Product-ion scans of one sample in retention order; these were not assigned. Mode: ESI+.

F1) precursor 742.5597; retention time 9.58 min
95.0884 <327> / 109.1044 <236> / 121.1057 <206> / 135.1216 <222> / 170.0625 <464> / 184.0787 <5458> / 185.0812 <267> / 263.2436 <558> / 265.2606 <412> / 306.2880 <3769> / 307.2905 <706> / 308.3040 <490> / 337.2827 <637> / 339.2995 <300> / 575.5193 <2734> / 576.5221 <1059> / 599.5182 <622> / 600.5233 <242> / 601.5370 <9999> / 602.5400 <4152> / 603.5443 <1099>

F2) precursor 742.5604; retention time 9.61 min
95.0875 <299> / 109.1040 <251> / 123.1199 <233> / 170.0625 <345> / 184.0785 <9999> / 185.0815 <423> / 263.2446 <536> / 265.2597 <368> / 306.2875 <3288> / 307.2909 <741> / 308.3031 <431> / 337.2841 <500> / 339.3000 <271> / 401.3628 <241> / 575.5209 <2438> / 576.5245 <1037> / 599.5184 <581> / 600.5222 <200> / 601.5361 <8178> / 602.5408 <3464> / 603.5433 <810>

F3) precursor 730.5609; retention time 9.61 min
109.1042 <210> / 137.1343 <263> / 184.0790 <2004> / 185.0844 <204> / 239.2423 <487> / 263.2432 <521> / 575.5204 <9999> / 576.5228 <4523> / 577.5274 <813> / 603.5521 <724> / 604.5590 <375> / 730.5579 <351>

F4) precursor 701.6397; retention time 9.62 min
105.0726 <283> / 131.0885 <314> / 145.1024 <259> / 355.3113 <828> / 356.3128 <223> / 367.3086 <258> / 384.3366 <9999> / 385.3403 <3076> / 386.3428 <281> / 401.3647 <5053> / 402.3669 <1312> / 403.3716 <227> / 665.6182 <2688> / 666.6204 <1405> / 667.6227 <417> / 698.9880 <245> / 699.4948 <696> / 699.9926 <431>

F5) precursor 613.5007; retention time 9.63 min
81.0732 <615> / 95.0892 <884> / 107.0898 <396> / 109.1045 <1008> / 121.1041 <507> / 123.1212 <835> / 133.1063 <913> / 135.1205 <1209> / 145.1047 <584> / 147.1199 <964> / 149.1350 <1272> / 159.1219 <739> / 161.1387 <898> / 163.1517 <893> / 173.1364 <1039> / 175.1536 <704> / 185.1374 <445> / 187.1539 <525> / 245.2332 <408> / 259.2134 <1174> / 261.2294 <1686> / 262.2317 <617> / 299.2467 <410> / 333.2511 <950> / 335.2674 <4672> / 336.2713 <1129> / 337.2859 <1295> / 338.2820 <504> / 355.3066 <496> / 503.3861 <518> / 521.4460 <596> / 539.4666 <735> / 543.4224 <423> / 595.4867 <1329> / 596.4844 <574> / 613.5012 <9999>

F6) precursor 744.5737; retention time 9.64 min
170.0617 <215> / 184.0783 <9999> / 185.0821 <563> / 263.2434 <334> / 306.2878 <528> / 307.2909 <383> / 308.3011 <226> / 575.5198 <1396> / 576.5234 <732> / 601.5366 <5117> / 602.5394 <2352> / 603.5444 <488> / 744.5748 <871>

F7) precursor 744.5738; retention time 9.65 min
170.0626 <206> / 184.0781 <9999> / 185.0811 <633> / 263.2444 <272> / 265.2601 <208> / 306.2877 <619> / 307.2903 <321> / 308.3031 <207> / 575.5188 <1171> / 576.5222 <469> / 601.5350 <4709> / 602.5399 <2055> / 603.5430 <460> / 744.5740 <890>

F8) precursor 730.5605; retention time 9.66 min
95.0882 <421> / 123.1209 <253> / 184.0775 <1699> / 239.2440 <512> / 263.2448 <477> / 337.2833 <267> / 552.5128 <305> / 575.5195 <9999> / 576.5236 <4360> / 577.5298 <889> / 603.5522 <705> / 604.5541 <203> / 729.0173 <254>

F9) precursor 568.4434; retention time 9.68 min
105.0732 <2090> / 107.0882 <3374> / 119.0888 <7089> / 120.0955 <2331> / 121.1037 <3213> / 131.0887 <4133> / 133.1045 <6010> / 135.1209 <2922> / 143.0886 <4021> / 145.1045 <9999> / 146.1118 <2048> / 147.1209 <4675> / 157.1048 <7548> / 159.1213 <6689> / 171.1219 <5644> / 173.1379 <6576> / 175.1530 <5634> / 183.1209 <5082> / 185.1369 <4172> / 187.1540 <3073> / 195.1212 <3703> / 197.1374 <6923> / 198.1455 <2390> / 199.1526 <2285> / 201.1691 <3715> / 209.1383 <6186> / 210.1426 <2326> / 211.1530 <4040> / 217.1630 <2086> / 223.1525 <2951> / 225.1699 <2553> / 237.1704 <2378> / 338.2702 <2993> / 476.3769 <8300> / 477.3801 <3366> / 568.4410 <5893>

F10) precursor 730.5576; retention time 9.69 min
109.1043 <340> / 123.1202 <265> / 137.1367 <236> / 184.0778 <1625> / 185.0819 <231> / 239.2424 <502> / 263.2448 <626> / 337.2821 <259> / 552.5137 <238> / 575.5178 <9999> / 576.5228 <4975> / 577.5240 <835> / 603.5500 <872> / 604.5538 <297> / 728.5204 <450> / 729.0214 <389> / 730.5580 <254>

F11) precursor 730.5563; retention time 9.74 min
95.0890 <274> / 109.1045 <276> / 123.1206 <244> / 184.0786 <1667> / 239.2421 <392> / 240.2483 <248> / 263.2425 <429> / 337.2819 <206> / 575.5179 <9999> / 576.5225 <4502> / 577.5287 <816> / 603.5478 <1244> / 604.5554 <296> / 728.5158 <2257> / 729.0179 <1753> / 730.5472 <322>

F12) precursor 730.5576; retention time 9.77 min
123.1208 <237> / 146.9851 <305> / 184.0778 <4880> / 185.0805 <302> / 239.2441 <348> / 263.2467 <582> / 337.1091 <413> / 337.2842 <267> / 575.5188 <9999> / 576.5222 <4074> / 577.5254 <771> / 603.5521 <1216> / 604.5488 <370> / 728.0110 <281> / 728.5143 <2954> / 729.0154 <2298> / 730.5502 <293>

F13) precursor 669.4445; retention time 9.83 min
261.2291 <702> / 311.3097 <446> / 573.5048 <876> / 574.5067 <676> / 575.5211 <959> / 646.4428 <844> / 647.4291 <566> / 667.4095 <1190> / 669.4464 <9999>

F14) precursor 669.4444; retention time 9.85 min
313.2824 <657> / 573.5005 <1195> / 574.5033 <591> / 575.5154 <1554> / 591.3854 <584> / 646.4373 <876> / 667.4174 <2025> / 669.4478 <9999>

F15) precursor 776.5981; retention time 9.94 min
86.0995 <578> / 146.9855 <5629> / 164.9961 <486> / 184.0780 <9999> / 185.0822 <579> / 465.2528 <340> / 478.3431 <245> / 502.3428 <262> / 575.5204 <2370> / 576.5256 <975> / 597.5018 <5385> / 598.5048 <1535> / 721.4964 <5712> / 722.5013 <1682> / 773.0399 <210> / 776.6010 <716>

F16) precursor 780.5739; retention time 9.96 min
86.0996 <357> / 146.9858 <4484> / 164.9968 <370> / 184.0785 <9999> / 185.0813 <606> / 465.2508 <326> / 575.5215 <1910> / 576.5241 <695> / 597.5028 <4065> / 598.5070 <1626> / 599.5098 <381> / 721.4991 <4040> / 722.5018 <1804> / 723.5059 <457> / 780.5740 <6791>

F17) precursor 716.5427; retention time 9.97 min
95.0877 <201> / 109.1045 <220> / 123.1207 <568> / 233.2353 <430> / 239.2448 <598> / 245.2334 <440> / 250.2597 <815> / 251.2638 <234> / 262.2601 <9760> / 263.2615 <1780> / 272.2674 <567> / 280.2730 <991> / 281.2749 <251> / 282.2907 <295> / 306.2855 <517> / 313.2794 <261> / 337.2843 <345> / 504.4894 <559> / 516.4924 <2215> / 517.4951 <604> / 518.5024 <476> / 519.5104 <251> / 534.5021 <1454> / 535.5037 <649> / 573.4987 <453> / 575.5210 <9999> / 576.5229 <4028> / 577.5239 <862> / 696.5668 <736> / 697.5667 <464>

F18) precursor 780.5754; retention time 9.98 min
86.0994 <478> / 146.9858 <5834> / 164.9969 <505> / 184.0784 <9999> / 185.0815 <523> / 239.2452 <236> / 465.2516 <388> / 502.3430 <225> / 575.5203 <2329> / 576.5237 <930> / 577.5288 <261> / 597.5031 <4602> / 598.5077 <1870> / 599.5112 <373> / 721.4985 <4350> / 722.5027 <1963> / 723.5083 <450> / 780.5742 <6752>

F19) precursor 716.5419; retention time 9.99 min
95.0886 <297> / 121.1077 <239> / 123.1204 <218> / 239.2444 <506> / 245.2319 <331> / 250.2608 <358> / 262.2607 <2759> / 263.2539 <743> / 272.2636 <304> / 280.2724 <659> / 306.2916 <445> / 313.2818 <523> / 337.2834 <477> / 516.4919 <958> / 534.4988 <660> / 573.5040 <240> / 575.5202 <9999> / 576.5237 <4223> / 577.5282 <797> / 696.5583 <205>

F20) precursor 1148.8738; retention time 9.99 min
146.9860 <726> / 184.0784 <9999> / 185.0813 <582> / 575.5255 <364> / 597.5044 <914> / 598.5071 <420> / 721.4974 <1759> / 722.5016 <578> / 723.5099 <200> / 758.5896 <5571> / 759.5938 <2069> / 760.5994 <598> / 780.5748 <7065> / 781.5754 <2817> / 782.5811 <614>

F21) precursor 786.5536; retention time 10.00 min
146.9843 <294> / 184.0784 <9999> / 185.0817 <1044> / 478.3465 <818> / 479.3462 <222> / 502.3443 <1311> / 503.3493 <452> / 575.5215 <386> / 599.5126 <214> / 782.5857 <287> / 783.5921 <659> / 784.5988 <502>

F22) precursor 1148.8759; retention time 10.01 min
146.9850 <781> / 184.0785 <9999> / 185.0811 <657> / 575.5203 <272> / 597.5019 <931> / 598.5107 <380> / 721.4966 <1687> / 722.5020 <626> / 758.5911 <5517> / 759.5946 <2051> / 760.5979 <543> / 780.5743 <7055> / 781.5773 <2920> / 782.5818 <656>

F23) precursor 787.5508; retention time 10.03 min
125.0029 <255> / 184.0783 <9999> / 185.0828 <1105> / 186.0824 <280> / 478.3429 <996> / 479.3443 <345> / 496.2464 <303> / 502.3438 <1484> / 503.3454 <406> / 575.5215 <448> / 784.6055 <997> / 785.6129 <510>

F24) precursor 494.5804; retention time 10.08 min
492.5685 <1017> / 494.5797 <9999>

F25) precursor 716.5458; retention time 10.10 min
69.0737 <204> / 95.0874 <370> / 137.1352 <245> / 141.1675 <249> / 175.1510 <260> / 239.2450 <406> / 263.2434 <368> / 264.2764 <242> / 272.2649 <234> / 282.2850 <299> / 306.2861 <705> / 313.2800 <227> / 337.2859 <492> / 536.5161 <1396> / 537.5266 <436> / 554.5304 <606> / 573.4976 <350> / 574.5027 <292> / 575.5200 <9999> / 576.4453 <238> / 576.5234 <4243> / 577.5330 <741> / 713.4521 <218>

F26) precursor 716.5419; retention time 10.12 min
85.1069 <218> / 87.0484 <279> / 109.1044 <352> / 111.1177 <284> / 121.1061 <350> / 123.1195 <281> / 133.0900 <203> / 135.1206 <321> / 239.2451 <323> / 247.2515 <335> / 254.2550 <211> / 263.2433 <345> / 264.2759 <793> / 265.2754 <218> / 272.2684 <784> / 282.2876 <1368> / 283.2882 <289> / 306.2901 <617> / 314.2834 <218> / 337.2809 <355> / 417.2555 <206> / 518.5071 <414> / 536.5190 <6410> / 537.5241 <2536> / 538.5189 <541> / 554.5308 <1853> / 555.5320 <1043> / 556.5385 <306> / 573.5032 <375> / 575.4247 <252> / 575.5181 <9999> / 576.5231 <4235> / 577.5280 <967> / 713.4868 <348>

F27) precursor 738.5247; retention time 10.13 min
81.0755 <454> / 121.1026 <334> / 123.1175 <361> / 133.0906 <384> / 135.1216 <349> / 141.1740 <307> / 147.1199 <369> / 184.0771 <1208> / 261.2276 <346> / 263.2473 <466> / 304.2741 <482> / 306.2895 <1258> / 307.2942 <384> / 309.2881 <338> / 335.2676 <361> / 337.2874 <435> / 597.5028 <9999> / 598.5057 <5766> / 599.5143 <3115> / 600.5157 <644> / 601.5353 <5400> / 602.5397 <917> / 735.4772 <419> / 735.6213 <583> / 736.4771 <373> / 736.6171 <299>

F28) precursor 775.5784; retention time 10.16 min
86.0997 <677> / 99.0826 <301> / 115.0750 <253> / 117.0953 <365> / 123.1208 <323> / 146.9851 <9521> / 164.9961 <588> / 175.1376 <652> / 184.0775 <6240> / 185.0848 <433> / 239.2438 <290> / 263.2433 <301> / 335.2639 <404> / 336.2722 <271> / 389.2591 <564> / 441.2474 <269> / 447.3070 <646> / 465.2501 <657> / 478.3439 <364> / 502.3492 <348> / 505.3489 <524> / 524.3256 <273> / 563.3967 <322> / 575.5187 <4799> / 576.5239 <668> / 597.5013 <9750> / 598.5089 <796> / 621.4320 <461> / 679.4767 <328> / 680.4857 <364> / 721.4970 <9999> / 722.5023 <1042> / 737.5164 <253> / 772.5363 <347> / 772.5953 <394> / 773.0457 <482>

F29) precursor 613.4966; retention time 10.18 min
95.0884 <503> / 105.0743 <386> / 109.1034 <933> / 119.0907 <639> / 121.1035 <649> / 123.1200 <526> / 133.1077 <392> / 135.1197 <689> / 145.1066 <587> / 147.1205 <1218> / 149.1364 <417> / 159.1222 <532> / 161.1371 <871> / 163.1517 <616> / 173.1363 <846> / 175.1526 <528> / 189.1682 <380> / 259.2122 <821> / 261.2269 <1678> / 262.2328 <436> / 263.2419 <426> / 273.2299 <370> / 299.2463 <464> / 333.2496 <881> / 335.2676 <4135> / 336.2682 <708> / 337.2805 <1495> / 503.3872 <526> / 521.4458 <683> / 539.4575 <649> / 543.4230 <401> / 595.4867 <1684> / 596.4914 <679> / 611.4371 <792> / 611.9424 <511> / 613.4986 <9999>

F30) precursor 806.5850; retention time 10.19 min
86.0987 <589> / 109.1048 <188> / 133.0874 <263> / 146.9852 <8788> / 147.9887 <268> / 164.9947 <1040> / 184.0768 <2047> / 263.2428 <183> / 265.2593 <338> / 309.2903 <251> / 443.2669 <242> / 465.2481 <735> / 467.2711 <270> / 502.3391 <282> / 599.5133 <282> / 601.5361 <2651> / 602.5388 <1380> / 603.5505 <228> / 621.4959 <646> / 622.5032 <235> / 623.5193 <6552> / 624.5226 <2939> / 625.5292 <549> / 745.5040 <453> / 746.4985 <230> / 747.3911 <256> / 747.5134 <5952> / 748.5145 <3083> / 749.5262 <951> / 750.5333 <200> / 784.6093 <188> / 802.5787 <282> / 803.0762 <178> / 804.5682 <584> / 806.5870 <9999>

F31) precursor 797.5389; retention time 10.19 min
86.1000 <51> / 146.9835 <130> / 149.1357 <64> / 162.9582 <157> / 177.1181 <64> / 184.0776 <1261> / 185.0794 <93> / 261.2278 <78> / 263.2516 <52> / 335.2646 <229> / 336.2729 <67> / 410.2042 <52> / 478.3460 <111> / 497.3243 <61> / 502.3413 <390> / 503.3381 <97> / 504.3489 <130> / 505.3547 <59> / 519.3064 <1581> / 520.3135 <435> / 521.3102 <108> / 575.5158 <137> / 601.5192 <54> / 623.5190 <55> / 659.6155 <103> / 737.4711 <222> / 738.4786 <123> / 739.4717 <60> / 758.5897 <127> / 759.5894 <103> / 784.6140 <54> / 794.5282 <72> / 797.5386 <9999>

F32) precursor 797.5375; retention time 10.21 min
86.0993 <220> / 89.0631 <168> / 146.9835 <216> / 162.9601 <664> / 184.0777 <3808> / 335.2633 <377> / 366.0027 <159> / 382.0053 <166> / 443.2589 <166> / 478.3428 <810> / 496.2485 <249> / 502.3438 <1710> / 503.3461 <810> / 504.3561 <781> / 505.3647 <228> / 519.3044 <1022> / 520.2484 <323> / 520.3110 <513> / 522.2567 <163> / 575.5190 <566> / 598.5046 <189> / 601.5362 <446> / 602.5466 <262> / 623.5183 <235> / 659.6124 <304> / 737.4714 <989> / 738.4763 <429> / 739.4748 <264> / 747.5034 <274> / 748.5100 <170> / 781.5964 <166> / 785.6140 <197> / 794.5367 <350> / 795.0500 <182> / 795.5472 <195> / 797.5389 <9999>

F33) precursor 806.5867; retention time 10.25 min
86.0981 <498> / 146.9852 <9262> / 147.9903 <215> / 164.9959 <638> / 184.0759 <662> / 265.2602 <259> / 465.2522 <475> / 467.2638 <326> / 502.3408 <359> / 504.3542 <261> / 601.5315 <2822> / 602.5352 <1174> / 603.5414 <245> / 623.5160 <6518> / 624.5191 <3308> / 625.5183 <795> / 747.5111 <6450> / 748.5140 <2627> / 749.5169 <618> / 803.0681 <245> / 804.5649 <225> / 806.5862 <9999>

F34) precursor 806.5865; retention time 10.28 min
86.0987 <803> / 135.1232 <206> / 146.9851 <8686> / 147.9888 <184> / 164.9957 <528> / 184.0761 <357> / 263.2436 <174> / 265.2584 <319> / 465.2514 <297> / 467.2632 <392> / 502.3421 <197> / 504.3614 <196> / 601.5353 <3269> / 602.5392 <1147> / 603.5383 <189> / 623.5163 <6567> / 624.5217 <2641> / 625.5183 <550> / 747.5114 <6533> / 748.5190 <2749> / 749.5192 <818> / 803.0598 <176> / 806.5872 <9999>

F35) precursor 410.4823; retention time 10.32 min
86.0997 <303> / 125.0031 <533> / 143.0036 <288> / 163.0174 <632> / 169.0149 <285> / 174.9933 <500> / 183.0349 <310> / 184.0780 <1037> / 185.0145 <329> / 189.0132 <672> / 229.0439 <288> / 410.4826 <9999>

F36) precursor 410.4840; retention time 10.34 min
86.1008 <717> / 125.0018 <591> / 131.0022 <273> / 143.0048 <267> / 144.9978 <237> / 163.0206 <879> / 174.9961 <429> / 176.9900 <351> / 184.0771 <477> / 185.0150 <261> / 189.0099 <558> / 337.1722 <258> / 410.4810 <9999>

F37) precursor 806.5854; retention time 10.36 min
86.0991 <735> / 115.0768 <195> / 117.0927 <553> / 135.1194 <210> / 146.9850 <8866> / 157.1062 <299> / 164.9967 <772> / 175.1371 <286> / 184.0774 <420> / 186.1283 <319> / 233.1785 <287> / 263.2444 <313> / 265.2565 <281> / 389.2614 <361> / 447.3014 <478> / 448.3094 <228> / 467.2610 <365> / 504.3563 <225> / 505.3452 <504> / 563.3914 <338> / 601.5329 <2873> / 602.5345 <1411> / 603.5441 <281> / 621.4337 <402> / 623.5172 <6635> / 624.5180 <2749> / 625.5262 <710> / 679.4875 <277> / 737.5179 <222> / 738.5253 <245> / 747.5114 <6723> / 748.5127 <3186> / 749.5143 <553> / 795.5606 <228> / 804.5732 <270> / 806.5862 <9999>

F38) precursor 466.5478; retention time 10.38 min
242.2883 <360> / 466.5447 <9999>

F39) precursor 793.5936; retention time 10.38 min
87.0446 <456> / 108.0897 <669> / 117.0945 <1345> / 141.1678 <423> / 146.9849 <1372> / 157.1275 <752> / 162.9558 <489> / 175.1385 <532> / 184.0777 <9999> / 185.0797 <697> / 186.0830 <456> / 367.2728 <439> / 575.5077 <434> / 601.5286 <609> / 603.5377 <428> / 623.5236 <966> / 624.5233 <697> / 721.4839 <620> / 737.4625 <1251> / 738.4762 <571> / 747.5127 <1147> / 748.5029 <659> / 780.5598 <999> / 781.5666 <598> / 784.6009 <1416> / 785.6030 <746> / 790.5555 <790> / 790.6023 <571> / 791.5465 <840>

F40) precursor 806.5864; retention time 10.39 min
86.0997 <704> / 117.0925 <392> / 146.9849 <7826> / 157.1070 <172> / 157.1322 <184> / 164.9957 <679> / 175.1356 <239> / 184.0774 <407> / 265.2597 <236> / 313.2046 <220> / 389.2617 <485> / 445.2892 <157> / 447.3038 <306> / 465.2462 <365> / 467.2642 <270> / 502.3384 <179> / 505.3492 <314> / 563.3899 <339> / 601.5328 <2766> / 602.5350 <1239> / 603.5370 <215> / 621.4302 <369> / 623.5156 <6215> / 624.5200 <2768> / 625.5226 <487> / 679.4772 <335> / 747.5119 <5859> / 748.5125 <2895> / 749.5246 <676> / 750.5193 <176> / 806.5859 <9999>

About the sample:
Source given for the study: food metagenome
Acquired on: maXis
Study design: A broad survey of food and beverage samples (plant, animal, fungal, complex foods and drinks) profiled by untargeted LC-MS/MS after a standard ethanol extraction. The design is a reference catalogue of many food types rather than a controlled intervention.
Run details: extract: ethanol-water (19:1); food category: food_source_plant; setting: solid material, frozen; method: C18 reverse phase UHPLC, ESI positive, Bruker maXis impact HD; material: Pepper_hot_chili_raw
Study: GFOP - Food - Beverage - Data set 1
